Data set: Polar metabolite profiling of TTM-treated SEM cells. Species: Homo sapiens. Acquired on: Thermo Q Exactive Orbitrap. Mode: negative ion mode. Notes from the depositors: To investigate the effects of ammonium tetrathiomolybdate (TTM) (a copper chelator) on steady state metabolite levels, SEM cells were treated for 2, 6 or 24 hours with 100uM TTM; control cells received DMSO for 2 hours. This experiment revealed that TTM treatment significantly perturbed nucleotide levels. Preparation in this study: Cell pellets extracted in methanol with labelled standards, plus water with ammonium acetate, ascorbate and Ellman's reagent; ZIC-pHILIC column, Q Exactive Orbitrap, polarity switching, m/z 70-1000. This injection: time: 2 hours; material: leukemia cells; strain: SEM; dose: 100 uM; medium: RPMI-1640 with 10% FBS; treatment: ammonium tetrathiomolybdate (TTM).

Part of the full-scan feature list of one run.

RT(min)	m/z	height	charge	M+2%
6.71	275.979	3.9e6	-	-
6.71	273.976	3.8e6	-	-
6.73	89.024	5.6e7	1	1
6.73	75.009	3.1e7	-	-
6.73	199.024	2.1e7	1	-
6.73	207.051	9.1e6	1	-
6.75	293.051	5.4e7	1	2
6.75	159.010	4.1e7	-	-
6.75	161.009	3.6e7	-	-
6.75	217.035	6.0e6	-	-
6.75	173.026	5.4e6	-	-
6.75	265.056	5.0e6	1	-
6.75	247.026	4.0e6	-	-
6.81	75.009	1.2e8	1	1
6.83	257.981	9.5e7	1	15
6.83	159.010	7.1e7	1	72
6.83	99.009	2.1e7	1	4
6.83	158.014	1.8e7	1	20
6.83	790.940	1.4e7	1	22
6.83	138.986	1.3e7	-	-
6.83	331.011	1.2e7	1	-
6.83	245.010	9.8e6	1	-
6.83	229.986	6.6e6	-	-
6.83	426.937	6.2e6	1	-
6.84	362.053	4.3e6	-	-
6.86	192.051	2.6e7	1	1
6.88	75.009	8.7e7	-	-
6.92	75.009	9.8e7	-	-
6.96	257.981	4.7e7	1	17
6.96	790.940	9.2e6	1	-
7.00	191.019	7.8e6	1	-
7.00	323.062	6.3e6	1	4
7.00	129.019	5.7e6	1	-
7.02	171.041	4.6e6	-	-
7.02	233.030	4.2e6	1	-
7.08	261.061	4.4e6	1	-
7.09	114.056	1.6e7	1	-
7.11	333.018	6.9e6	1	5
7.11	231.050	5.0e6	-	-
7.15	105.019	3.5e7	-	-
7.17	350.975	4.3e6	-	-
7.19	94.980	7.3e6	-	-
7.19	277.037	5.3e6	1	-
7.21	189.021	2.7e7	-	-
7.21	188.024	7.0e6	-	-
7.23	105.019	4.2e8	-	-
7.29	75.009	2.8e7	-	-
7.29	105.015	7.5e6	-	-
7.31	257.981	1.7e7	-	-
7.34	105.019	1.6e9	1	1
7.34	219.031	4.7e8	1	2
7.34	218.035	1.2e8	1	28
7.34	234.991	8.6e6	-	-
7.36	106.022	5.7e7	1	-
7.36	253.001	5.1e7	1	4
7.36	341.018	2.4e7	1	3
7.36	119.035	7.3e6	-	-
7.38	94.980	6.7e6	-	-
7.42	105.019	1.4e9	-	-
7.44	330.979	4.8e6	1	8
7.46	75.009	2.2e7	-	-
7.46	165.040	9.1e6	1	-
7.48	130.014	4.0e7	-	-
7.56	306.063	7.8e6	-	-
7.56	135.030	7.2e6	-	-
7.57	192.051	1.8e7	1	-
7.57	304.048	9.0e6	1	-
7.57	170.993	8.7e6	-	-
7.57	94.980	8.7e6	-	-
7.57	403.060	5.9e6	-	-
7.57	215.019	5.5e6	1	-
7.57	381.078	4.3e6	1	-
7.59	190.035	6.0e7	1	-
7.61	394.965	3.1e8	1	7
7.61	257.981	6.5e7	1	10
7.61	153.996	3.0e7	1	4
7.61	350.975	1.2e7	-	-
7.61	127.003	9.4e6	1	-
7.61	138.986	9.3e6	-	-
7.61	152.989	8.9e6	-	-
7.61	169.991	8.5e6	-	-
7.61	275.021	7.9e6	1	-
7.61	229.986	5.9e6	-	-
7.61	88.004	5.2e6	-	-
7.63	135.030	7.6e7	-	-
7.63	130.014	5.0e7	1	-
7.63	131.035	4.6e6	1	-
7.67	305.068	5.1e6	1	-
7.67	154.014	3.9e6	-	-
7.71	88.004	1.4e7	1	-
7.71	131.035	5.5e6	-	-
7.73	283.012	5.1e6	-	-
7.75	249.042	1.3e8	1	2
7.75	248.045	3.1e7	1	30
7.75	336.074	5.3e6	1	-
7.77	105.019	2.8e8	-	-
7.81	88.004	1.3e7	-	-
7.82	222.061	2.2e7	1	-
7.82	94.980	9.5e6	-	-
7.82	291.071	4.3e6	1	-
7.84	201.040	1.1e7	1	-
7.84	402.991	7.3e6	1	11
7.84	229.958	4.9e6	1	12
7.84	394.079	3.9e6	1	-
7.86	277.037	6.6e7	1	-
7.86	276.040	1.6e7	-	-
7.88	335.042	1.7e8	1	3
7.88	373.069	6.0e6	1	-
7.90	334.046	3.9e7	-	-
7.90	369.013	6.3e6	1	-
7.92	365.083	1.4e7	-	-
7.92	219.050	4.1e6	-	-
7.94	337.058	7.0e7	1	3
7.94	257.981	8.1e6	-	-
7.96	201.051	8.7e7	1	1
7.96	336.061	1.7e7	-	-
7.98	307.047	1.6e8	1	-
7.98	306.051	4.1e7	-	-
7.98	327.056	2.6e7	1	-
7.98	75.009	1.6e7	-	-
7.98	349.038	5.4e6	-	-
8.00	136.033	7.6e7	-	-
8.00	339.073	2.8e7	1	-
8.00	117.019	7.7e6	-	-
8.00	338.077	6.7e6	-	-
8.02	163.024	7.6e8	1	1
8.02	103.003	1.7e8	1	1
8.02	329.072	1.8e7	1	-
8.04	165.040	9.3e8	1	1
8.04	309.063	1.8e8	1	2
8.04	341.018	1.5e7	1	-
8.04	245.043	9.6e6	-	-
8.04	459.044	9.3e6	1	-
8.04	343.033	8.3e6	-	-
8.04	331.088	5.4e6	-	-
8.04	101.024	4.2e6	-	-
8.04	263.057	3.8e6	-	-
8.05	308.066	4.0e7	-	-
8.05	147.030	8.6e6	-	-
8.05	323.007	6.9e6	-	-
8.05	325.023	6.1e6	-	-
8.05	391.000	5.5e6	-	-
8.05	367.099	4.4e6	-	-
8.05	71.014	3.9e6	-	-
8.07	135.024	3.3e7	-	-
8.07	75.009	3.2e7	-	-
8.07	135.022	1.2e7	-	-
8.07	134.987	4.5e6	-	-
8.07	135.040	4.4e6	-	-
8.09	313.023	5.6e7	1	3
8.09	271.066	3.3e7	1	-
8.09	295.012	2.2e7	1	-
8.09	431.049	1.9e7	1	-
8.09	117.019	1.3e7	-	-
8.09	301.077	5.1e6	-	-
8.11	135.030	3.9e9	1	1
8.11	279.052	8.8e8	1	2
8.11	278.056	2.1e8	-	-
8.11	299.061	1.6e7	1	-
8.11	89.024	1.2e7	-	-
8.13	320.997	4.0e6	-	-
8.15	135.025	2.3e7	-	-
8.19	257.981	3.9e6	-	-
8.23	96.970	1.5e7	-	-
8.26	321.082	7.0e6	1	-
8.30	394.964	2.8e8	1	8
8.30	306.985	3.3e7	1	9
8.30	153.996	2.1e7	1	-
8.30	162.839	7.7e6	-	-
8.30	160.842	7.7e6	-	-
8.30	355.051	7.6e6	-	-
8.30	257.981	6.1e6	-	-
8.30	182.045	4.9e6	-	-
8.30	426.936	4.4e6	-	-
8.30	305.032	4.1e6	-	-
8.30	357.067	3.8e6	-	-
8.32	129.019	9.5e7	1	1
8.32	391.032	6.8e6	1	-
8.32	85.029	6.0e6	-	-
8.32	235.045	4.1e6	-	-
8.34	191.019	9.2e7	1	2
8.34	383.046	2.3e7	1	3
8.34	96.970	2.1e7	-	-
8.34	75.009	1.3e7	-	-
8.34	135.025	1.2e7	-	-
8.34	135.025	1.1e7	-	-
8.34	98.967	9.2e6	-	-
8.36	319.067	5.3e6	1	-
8.40	335.042	1.1e8	1	3
8.40	334.046	2.7e7	-	-
8.40	197.808	2.0e7	-	-
8.40	195.810	1.5e7	-	-
8.40	363.037	1.5e7	1	-
8.40	199.805	1.0e7	-	-
8.40	277.037	6.8e6	1	-
8.40	362.041	4.1e6	-	-
8.48	231.050	1.5e7	1	-
8.49	136.033	3.0e7	-	-
8.53	129.019	2.2e7	-	-
8.53	305.051	5.9e6	-	-
8.59	309.063	1.5e8	1	3
8.59	308.067	3.6e7	-	-
8.59	136.033	1.9e7	-	-
8.59	237.061	8.9e6	-	-
8.61	329.072	5.1e6	-	-
8.63	337.058	2.6e7	1	7
8.63	365.053	1.5e7	1	3
8.63	195.051	8.4e6	1	-
8.63	165.032	8.3e6	-	-
8.63	336.062	7.5e6	-	-
8.65	371.019	3.4e7	-	-
8.65	165.034	9.0e6	-	-
8.67	130.051	4.2e6	-	-
8.69	165.040	1.3e9	1	1
8.69	331.087	1.9e7	1	4
8.69	373.044	4.6e6	1	-
8.71	339.074	3.4e8	1	3
8.71	338.077	8.5e7	-	-
8.71	196.025	2.0e7	-	-
8.71	309.915	1.1e7	1	15
8.71	193.035	9.9e6	-	-
8.71	166.998	6.0e6	-	-
8.71	75.009	5.4e6	-	-
8.71	372.022	4.8e6	1	-
8.74	353.070	4.3e6	1	-
8.76	105.019	1.8e7	-	-
8.84	321.082	4.2e6	1	-
8.86	331.071	1.9e7	1	5
8.88	96.970	4.3e6	-	-
8.88	115.003	4.2e6	-	-
8.99	293.051	3.7e7	-	-
8.99	124.007	2.5e7	-	-
8.99	467.084	7.2e6	1	5
9.03	217.046	1.6e7	1	-
9.05	145.062	3.6e7	1	-
9.05	124.007	2.7e7	1	5
9.05	217.035	9.5e6	1	-
9.05	128.035	5.6e6	-	-
9.07	294.054	4.7e6	-	-
9.11	349.077	6.0e7	1	3
9.17	94.980	1.5e7	-	-
9.19	131.046	7.3e6	1	-
9.21	409.098	3.4e7	1	-
9.21	200.056	4.7e6	1	-
9.21	278.056	3.9e6	-	-
9.26	188.056	4.0e6	1	-
9.28	279.052	1.7e7	-	-
9.28	161.045	6.9e6	1	-
9.28	245.030	6.2e6	-	-
9.28	257.981	3.9e6	-	-
9.28	133.014	3.8e6	-	-
9.30	379.088	8.2e7	1	3
9.42	177.040	7.0e6	-	-
9.42	226.035	5.5e6	1	-
9.46	255.014	1.1e7	1	-
9.46	235.045	5.8e6	1	-
9.46	244.046	4.6e6	1	-
9.47	305.051	1.2e7	-	-
9.47	323.062	1.2e7	1	4
9.47	277.056	8.8e6	-	-
9.47	326.051	6.6e6	1	-
9.47	351.093	4.4e6	-	-
9.49	203.019	1.7e7	1	-
9.49	304.067	6.5e6	1	-
9.49	199.024	4.3e6	-	-
9.49	347.062	4.0e6	1	-
9.49	315.080	3.8e6	1	-
9.51	146.046	2.4e8	1	1
9.51	128.035	3.6e7	1	-
9.51	102.056	1.1e7	1	-
9.51	104.035	4.7e6	-	-
9.55	279.052	3.2e7	-	-
9.55	309.063	2.2e7	-	-
9.55	307.047	1.1e7	-	-
9.55	207.051	9.9e6	1	-
9.55	278.057	6.8e6	-	-
9.55	308.067	4.6e6	-	-
9.55	257.981	4.4e6	-	-
9.57	275.040	1.9e7	1	2
9.57	319.067	5.0e6	1	-
9.61	174.040	4.5e7	1	-
9.61	197.009	8.5e6	-	-
9.63	247.045	1.5e7	1	-
9.65	134.046	9.2e6	1	-
9.65	229.035	6.1e6	1	-
9.67	333.046	1.9e7	-	-
9.67	182.058	4.4e6	-	-
9.69	132.030	1.1e7	1	-
9.70	75.009	5.6e7	-	-
9.70	201.040	3.7e7	1	1
9.70	193.035	7.6e6	1	-
9.72	503.054	4.5e7	1	8
9.72	153.997	2.5e7	1	4
9.72	304.060	1.4e7	1	-
9.72	147.030	1.3e7	-	-
9.72	265.056	1.2e7	1	2
9.74	506.057	6.2e6	1	9
9.80	75.009	7.1e7	1	1
9.80	191.019	4.1e7	1	2
9.80	335.042	7.0e6	1	-
9.80	279.052	5.2e6	-	-
9.80	391.032	4.8e6	1	-
9.82	212.020	1.4e7	1	-
9.82	171.006	4.3e6	-	-
9.88	187.024	8.1e6	1	-
9.88	426.022	6.7e6	-	-
9.88	364.069	5.7e6	1	-
9.90	141.019	5.1e6	1	-
9.90	304.067	4.8e6	1	-
9.90	221.030	4.7e6	1	5
9.92	274.056	2.3e7	1	-
9.94	163.025	2.1e7	-	-
9.97	277.943	1.5e7	1	10
9.97	264.072	3.9e6	-	-
9.97	133.014	3.8e6	-	-
9.99	606.074	1.1e7	1	7
9.99	320.062	5.7e6	1	-
10.01	291.035	5.8e6	1	-
10.03	164.056	5.9e7	1	-
10.03	261.061	1.7e7	-	-
10.05	117.019	1.2e7	1	-
10.05	89.024	6.5e6	-	-
10.09	163.025	8.8e7	1	1
10.09	153.997	1.5e7	-	-
10.09	182.009	4.2e6	1	-
10.11	147.030	1.4e7	1	-
10.11	228.051	3.9e6	-	-
10.15	231.050	4.6e7	1	1
10.15	335.061	5.4e6	-	-
10.17	135.030	6.1e7	1	-
10.17	279.052	1.7e7	-	-
10.17	309.063	7.5e6	-	-
10.17	257.981	4.0e6	1	16
10.17	278.056	3.8e6	-	-
10.18	157.014	5.4e6	1	-
10.24	281.051	6.6e6	1	4
10.24	145.014	6.1e6	1	-
10.28	325.077	1.4e7	1	3
10.34	423.022	1.8e7	1	4
10.34	422.025	4.4e6	-	-
10.36	207.014	7.6e7	1	2
10.36	75.009	3.4e7	-	-
10.36	415.036	2.3e7	1	4
10.36	171.030	1.3e7	-	-
10.38	242.030	6.9e6	1	-
10.38	215.019	6.1e6	1	-
10.42	105.019	2.7e7	-	-
10.42	128.035	5.7e6	-	-
10.44	135.030	1.6e7	-	-
10.45	153.996	1.3e7	-	-
10.45	205.035	5.9e6	1	-
10.47	105.019	7.7e7	-	-
10.47	103.003	1.5e7	1	-
10.47	94.980	1.2e7	-	-
10.47	307.067	5.0e6	-	-
10.49	187.024	8.0e6	1	-
10.51	133.014	3.5e7	-	-
10.51	234.061	5.6e6	1	-
10.55	394.965	1.3e8	1	8
10.55	135.030	3.1e7	-	-
10.55	153.996	1.8e7	-	-
10.55	321.027	1.8e7	1	-
10.55	306.985	1.6e7	1	7
10.55	279.052	1.6e7	-	-
10.55	351.037	1.3e7	1	-
10.55	307.047	9.6e6	-	-
10.55	257.981	8.9e6	-	-
10.55	175.024	5.2e6	1	-
10.55	320.030	4.2e6	-	-
10.55	278.056	3.8e6	-	-
10.59	105.019	1.3e8	1	1
10.59	363.001	1.0e8	1	3
10.59	163.024	6.6e7	-	-
10.59	362.005	2.6e7	-	-
10.59	349.022	1.3e7	1	4
10.59	355.015	4.1e6	1	-
10.61	133.014	1.1e8	1	1
10.61	319.011	1.7e7	1	3
10.61	115.003	1.2e7	1	-
10.61	318.015	4.3e6	-	-
10.65	177.004	2.2e7	-	-
10.69	505.987	4.2e7	1	4
10.69	179.056	3.1e7	1	2
10.69	192.051	1.3e7	1	-
10.69	422.038	6.9e6	1	4
10.69	236.041	4.3e6	-	-
10.71	393.067	5.7e6	1	-
10.71	321.046	4.0e6	1	-
10.72	170.993	1.1e7	1	-
10.74	119.035	6.0e6	-	-
10.76	198.004	6.5e6	1	-
10.78	217.035	3.0e7	1	-
10.78	153.997	1.3e7	-	-
10.78	247.045	5.3e6	-	-
10.80	311.061	1.7e7	1	3
10.80	136.033	1.1e7	-	-
10.84	393.011	8.8e7	1	3
10.84	392.015	2.1e7	-	-
10.84	379.032	1.1e7	1	3
10.86	407.027	5.5e6	1	-
